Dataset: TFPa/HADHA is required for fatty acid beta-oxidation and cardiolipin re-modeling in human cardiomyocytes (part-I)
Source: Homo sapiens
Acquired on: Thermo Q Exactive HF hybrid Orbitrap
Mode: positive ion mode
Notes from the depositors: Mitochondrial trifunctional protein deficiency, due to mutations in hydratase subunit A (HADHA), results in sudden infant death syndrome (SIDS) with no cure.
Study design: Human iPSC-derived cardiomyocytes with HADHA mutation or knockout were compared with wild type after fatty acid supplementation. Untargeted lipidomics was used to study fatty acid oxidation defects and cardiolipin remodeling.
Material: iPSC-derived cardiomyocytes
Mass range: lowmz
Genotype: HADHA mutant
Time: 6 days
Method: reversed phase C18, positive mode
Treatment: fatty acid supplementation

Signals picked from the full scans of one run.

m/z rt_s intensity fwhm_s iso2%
130.162 231 3.8e5 4 -
812.544 231 2.9e5 6 -
533.505 231 4.2e5 3 -
582.394 231 3.6e5 4 -
719.570 231 2.6e5 4 -
361.274 231 2.2e5 3 -
278.893 231 1.7e5 13 -
531.488 232 9.1e5 3 -
142.004 232 2.1e5 12 -
480.405 233 4.6e5 3 -
211.193 233 2.8e5 30 -
463.378 233 2.6e5 3 -
550.483 233 2.1e5 3 -
789.546 233 1.8e5 3 -
838.558 233 1.6e5 3 -
337.274 233 6.9e5 3 -
776.579 233 4.3e5 3 10
815.480 233 2.3e5 4 -
771.517 233 1.7e5 3 -
642.210 234 7.1e5 3 37
447.383 234 5.0e5 3 -
793.499 234 3.0e5 4 -
817.499 234 2.4e5 6 -
839.481 234 1.6e5 6 -
788.544 234 3.1e5 3 -
686.512 235 1.9e5 3 -
214.102 235 9.0e5 52 -
131.163 236 1.6e6 2 -
232.119 236 8.7e5 82 -
317.115 236 3.4e5 31 -
517.472 236 2.0e5 3 -
559.520 236 2.0e5 9 -
636.496 237 1.6e6 3 9
214.109 237 2.4e5 7 -
130.162 237 3.3e5 4 -
192.138 237 3.2e5 76 -
130.165 237 1.6e5 5 -
433.331 237 4.7e5 10 -
752.522 237 4.1e5 3 -
520.436 237 2.1e5 20 -
496.400 238 6.6e5 3 -
566.478 238 2.5e5 3 -
501.355 238 1.8e5 4 -
335.331 238 1.7e5 2 -
366.373 238 2.2e6 3 -
524.431 238 4.5e5 3 -
455.313 238 3.1e5 7 -
453.478 238 2.3e5 2 -
480.405 239 1.3e6 3 -
463.378 239 1.2e6 3 -
550.483 239 9.5e5 3 -
508.436 239 8.8e5 3 -
485.360 239 4.6e5 3 -
564.499 239 3.4e5 3 -
767.483 239 1.9e5 2 -
196.180 239 1.9e5 14 -
762.528 239 1.8e5 3 -
303.147 240 1.6e5 14 -
545.504 241 1.2e6 4 -
198.177 241 2.1e5 3 -
662.512 241 3.5e5 4 -
592.433 241 2.5e5 3 -
437.410 241 2.4e5 3 -
447.383 242 3.4e5 4 -
381.283 242 2.9e5 46 -
614.409 242 1.7e5 9 -
1153.721 242 5.7e5 3 25
1197.684 242 1.6e5 3 -
814.559 242 1.6e5 4 -
214.109 243 2.3e5 3 -
1175.701 243 4.3e5 3 -
547.520 243 4.1e5 8 -
483.441 243 1.8e5 4 -
214.954 243 1.7e5 3 -
675.544 244 2.3e6 3 10
131.162 244 1.8e6 8 -
380.279 244 1.1e6 45 -
838.559 244 8.3e5 3 17
712.528 244 7.0e5 3 -
843.514 244 5.5e5 4 -
697.526 244 4.1e5 3 -
778.538 244 4.1e5 6 22
865.496 244 3.7e5 4 -
385.273 244 3.2e5 3 -
594.449 244 2.6e5 3 -
821.531 244 2.4e5 3 -
196.159 244 1.9e5 31 -
505.422 244 1.7e5 4 -
429.373 245 1.8e5 4 -
188.055 245 3.9e5 46 -
242.121 245 2.4e5 50 -
729.527 245 1.7e5 3 -
776.232 246 1.0e6 3 -
777.233 246 8.7e5 3 39
702.507 246 4.3e5 4 8
531.488 246 3.3e5 3 -
258.097 246 2.4e5 50 -
135.084 247 4.2e5 10 -
485.360 247 4.0e5 3 -
279.177 247 1.6e5 21 -
196.180 247 1.7e5 5 -
198.177 248 2.7e5 7 -
338.233 248 2.3e5 44 -
791.481 248 2.0e5 4 -
804.553 249 9.2e5 5 18
723.541 249 8.3e5 3 -
764.544 249 5.6e5 5 -
447.347 249 4.9e5 19 -
841.497 249 4.6e5 2 -
352.248 249 4.6e5 43 -
769.499 249 4.5e5 3 -
435.360 249 3.9e5 3 -
522.464 249 2.8e5 2 -
130.165 249 1.8e5 7 -
819.514 249 7.9e5 3 -
561.535 249 4.4e5 3 -
545.504 249 4.0e5 6 -
259.147 249 2.6e5 17 -
700.489 249 2.3e5 2 -
213.231 249 1.8e5 3 -
214.954 249 1.7e5 4 -
135.084 250 3.8e5 4 -
340.357 250 2.5e5 3 -
279.141 250 1.8e5 14 -
508.436 250 1.8e5 2 -
214.070 250 1.6e5 2 -
747.516 250 3.3e5 4 -
949.312 250 2.5e5 4 -
765.546 250 2.4e5 4 -
814.559 251 2.2e6 2 17
361.273 251 1.3e6 3 -
480.404 251 1.2e6 3 -
463.378 251 1.1e6 3 -
797.533 251 8.0e5 3 -
755.542 251 5.8e5 2 -
538.368 251 4.9e5 4 -
719.569 251 3.6e5 1 -
959.343 251 2.9e5 2 -
311.258 251 2.7e5 5 -
313.274 251 2.6e5 4 -
998.525 251 2.4e5 4 -
363.289 251 2.1e5 4 -
864.573 251 2.1e5 2 -
228.604 251 1.9e5 4 -
942.462 251 1.7e6 4 26
217.339 251 1.6e6 3 -
984.509 251 1.6e6 3 24
728.523 251 1.3e6 4 -
778.538 251 1.3e6 3 28
217.346 251 1.0e6 3 -
217.590 251 9.5e5 3 -
221.596 251 7.4e5 3 -
927.426 251 7.1e5 4 -
907.328 251 6.4e5 4 -
823.548 251 6.1e5 3 -
217.597 251 5.6e5 3 -
221.603 251 4.4e5 3 -
221.846 251 4.4e5 2 -
788.543 251 4.1e5 2 -
239.115 251 3.0e5 4 -
221.853 251 2.9e5 2 -
999.527 251 2.5e5 3 -
239.366 251 1.7e5 3 -
840.574 252 1.6e6 3 14
387.289 252 1.0e6 3 -
557.185 252 6.3e5 2 -
457.388 252 1.0e6 3 -
845.530 252 2.4e5 4 -
502.446 252 7.6e5 4 -
935.751 252 5.8e5 3 -
908.332 252 3.6e5 5 -
537.329 252 2.2e5 4 -
547.358 252 2.1e5 2 -
773.532 253 1.7e6 3 18
559.520 253 1.2e6 4 -
755.522 253 3.4e5 2 -
495.344 253 2.2e5 4 -
544.493 253 2.0e5 4 -
214.102 253 8.0e5 6 -
925.746 254 3.9e5 2 -
795.514 254 1.5e6 3 -
817.496 254 7.3e5 3 -
448.391 254 5.3e5 4 -
819.513 254 4.0e5 3 15
535.494 254 2.0e5 1 -
216.923 254 1.9e5 3 -
492.441 255 1.1e6 3 -
383.331 255 5.0e5 3 -
226.951 255 1.8e5 6 -
548.503 255 1.8e5 3 -
196.180 255 1.8e5 4 -
534.488 255 1.7e5 2 -
444.405 255 3.4e5 3 -
427.378 255 3.3e5 3 -
472.436 255 2.3e5 3 -
214.071 255 1.8e5 4 -
449.359 255 1.8e5 2 -
854.569 255 2.2e5 3 -
561.534 255 2.1e5 4 -
677.559 256 1.6e5 3 -
734.571 257 2.2e5 2 -
748.549 257 1.8e5 3 -
881.515 257 2.1e6 4 16
859.533 257 1.4e6 3 16
903.497 257 6.9e5 4 -
187.062 257 6.0e5 24 -
198.177 257 2.7e5 3 -
196.159 257 2.0e5 11 -
549.488 257 1.6e5 3 -
447.383 257 1.1e6 3 -
776.520 257 7.4e5 4 -
130.161 257 3.5e5 11 -
152.047 257 3.1e5 23 -
188.055 258 3.7e5 23 -
224.201 258 2.2e5 9 -
135.084 258 4.3e5 6 -
726.504 258 3.1e5 6 -
371.240 258 2.1e5 14 -
661.249 258 1.9e5 2 -
492.405 259 6.3e5 22 -
857.515 259 3.8e5 5 -
573.535 259 3.5e5 4 -
714.544 259 1.8e5 4 -
987.470 259 1.8e5 2 -
479.392 260 5.0e5 22 -
774.567 260 3.9e5 4 -
445.367 260 3.9e5 4 -
259.147 260 3.0e5 12 -
575.503 261 8.2e5 4 -
929.513 261 8.2e5 5 -
930.604 261 3.8e5 4 -
228.105 261 3.5e5 26 -
788.558 261 2.5e5 4 -
711.541 261 2.4e5 4 -
923.498 261 2.2e5 4 -
478.389 261 1.5e6 23 -
721.586 261 1.4e6 3 -
840.574 261 4.4e5 4 -
835.533 261 3.0e5 5 -
784.513 261 2.6e5 4 -
387.289 261 2.6e5 2 -
493.408 261 2.3e5 14 -
184.073 261 2.0e5 3 -
708.553 261 1.6e5 3 -
236.168 262 9.7e5 12 -
338.233 262 2.6e5 23 -
742.539 262 2.5e5 3 -
752.520 262 1.9e6 3 -
380.279 262 1.5e6 23 -
325.220 262 1.5e6 23 -
747.601 262 1.2e6 2 12
852.558 262 7.3e5 5 -
783.564 262 7.0e5 3 -
816.575 262 6.8e5 5 20
405.373 262 6.1e5 5 -
352.248 262 5.3e5 23 -
492.440 262 5.1e5 3 -
928.590 262 4.9e5 3 -
363.289 262 4.6e5 5 -
651.535 262 4.1e5 3 -
464.410 262 3.9e5 3 -
182.631 262 3.7e5 3 -
845.530 262 2.9e5 4 -
448.387 262 2.8e5 3 -
614.409 262 2.2e5 11 -
469.365 262 2.2e5 6 -
415.212 262 2.2e5 10 -
182.636 262 2.2e5 3 -
195.135 262 2.2e5 3 -
419.315 262 2.0e5 8 -
931.518 262 1.9e5 4 -
340.293 262 1.8e5 3 -
169.086 262 1.6e5 2 -
910.540 262 1.6e5 3 -
383.331 262 1.6e5 3 -
716.229 262 6.0e5 3 57
559.520 262 5.1e5 4 -
799.548 262 3.0e5 4 -
464.373 262 2.9e5 20 -
561.535 262 2.6e5 4 -
822.533 262 2.2e5 4 -
933.546 262 1.8e5 4 -
200.074 263 4.6e5 25 -
135.084 263 4.6e5 16 -
214.070 263 2.1e5 11 -
200.192 263 1.6e5 5 -
121.028 264 2.0e5 14 -
130.165 264 1.8e5 15 -
194.117 264 4.2e5 76 -
166.097 264 3.9e5 26 -
124.087 264 3.8e5 43 -
211.194 264 1.7e5 5 -
843.512 264 1.7e5 4 -
601.519 265 8.4e5 3 9
878.575 265 8.2e5 3 19
883.531 265 5.7e5 3 -
821.531 265 4.6e5 5 -
861.548 265 3.6e5 3 -
905.512 265 2.9e5 3 -
226.951 265 2.0e5 6 -
225.209 265 1.6e5 5 -
436.342 265 2.3e6 22 -
413.266 265 1.6e6 13 -
856.585 265 1.1e6 3 18
810.528 265 4.7e5 4 -
692.523 265 4.5e5 3 -
139.123 265 3.4e5 16 -
233.112 265 3.3e5 16 -
323.197 265 3.1e5 21 -
760.513 265 2.9e5 3 -
216.923 265 2.4e5 4 -
279.145 265 2.3e5 6 -
195.123 265 2.3e5 18 -
214.078 266 1.2e6 27 -
214.080 266 1.1e6 30 -
159.030 266 6.3e5 27 -
531.408 266 1.8e5 5 -
214.146 266 1.8e5 4 -
317.115 266 2.6e5 15 -
481.473 267 9.3e5 4 -
568.577 267 2.3e5 2 -
430.376 267 1.7e5 3 -
741.552 267 8.7e5 3 12
214.102 267 8.0e5 15 -
664.528 268 1.6e6 3 10
784.566 268 1.9e5 2 -
836.542 268 1.7e5 5 -
860.494 268 5.8e5 3 38
195.135 268 5.1e5 3 -
195.141 268 3.0e5 3 -
816.045 268 2.8e5 2 -
195.386 268 2.5e5 3 -
818.510 268 2.4e5 2 -
887.514 268 2.3e5 3 -
819.514 268 2.1e5 3 -
805.545 268 1.9e5 2 -
815.544 268 1.7e5 2 -
184.073 268 1.7e5 2 -
828.551 269 1.8e6 7 -
803.037 269 4.6e5 2 -
125.107 269 3.1e5 70 -
870.524 269 2.7e5 5 -
786.528 269 2.3e5 5 -
746.511 269 2.0e5 4 -
201.639 269 1.9e5 8 -
790.534 269 2.2e5 4 -
886.509 269 1.9e5 6 -
132.138 270 4.4e5 80 -
464.410 270 2.4e5 3 -
821.530 270 3.3e5 4 -
900.601 270 1.8e5 3 -
131.162 270 1.8e6 15 -
778.536 270 1.3e6 7 -
832.585 270 1.3e6 4 18
738.507 270 6.2e5 4 20
816.576 270 5.6e5 3 -
842.590 270 4.0e5 3 -
187.057 270 3.6e5 23 -
363.289 270 2.9e5 4 -
764.546 270 2.4e5 3 -
492.441 270 2.3e5 3 -
389.305 270 2.2e5 2 -
799.549 270 1.8e5 4 -
769.498 270 1.7e5 4 -
836.494 270 1.6e5 3 -
313.274 271 6.5e5 3 -
144.175 271 5.0e5 92 -
766.560 271 4.9e5 3 -
1024.677 271 4.6e5 3 -
771.515 271 4.6e5 3 -
749.533 271 4.3e5 3 -
279.152 271 3.2e5 3 -
575.503 271 2.7e5 4 -
350.254 271 2.6e5 23 -
793.496 271 2.4e5 2 -
847.545 271 2.2e5 3 -
614.409 271 1.9e5 5 -
435.322 271 1.7e5 6 -
189.135 271 1.7e5 5 -
1046.660 271 5.3e5 3 21
385.346 271 2.8e5 3 -
690.544 272 3.2e5 5 -
196.159 272 1.8e5 10 -
214.074 272 4.6e5 33 -
212.074 272 3.4e5 26 -
196.180 272 1.7e5 8 -
445.367 273 2.5e5 5 -
627.535 273 7.3e5 4 -
573.535 273 4.3e5 5 -
909.547 273 3.9e5 4 -
887.564 273 3.0e5 4 -
511.472 273 1.9e5 4 -
850.251 274 7.6e5 3 54
1181.751 274 4.9e5 4 -
214.071 274 2.4e5 5 -
210.058 274 1.7e5 15 -
804.551 274 1.8e6 4 -
768.553 274 1.7e6 3 14
469.365 274 6.9e5 3 -
765.611 274 2.4e5 3 -
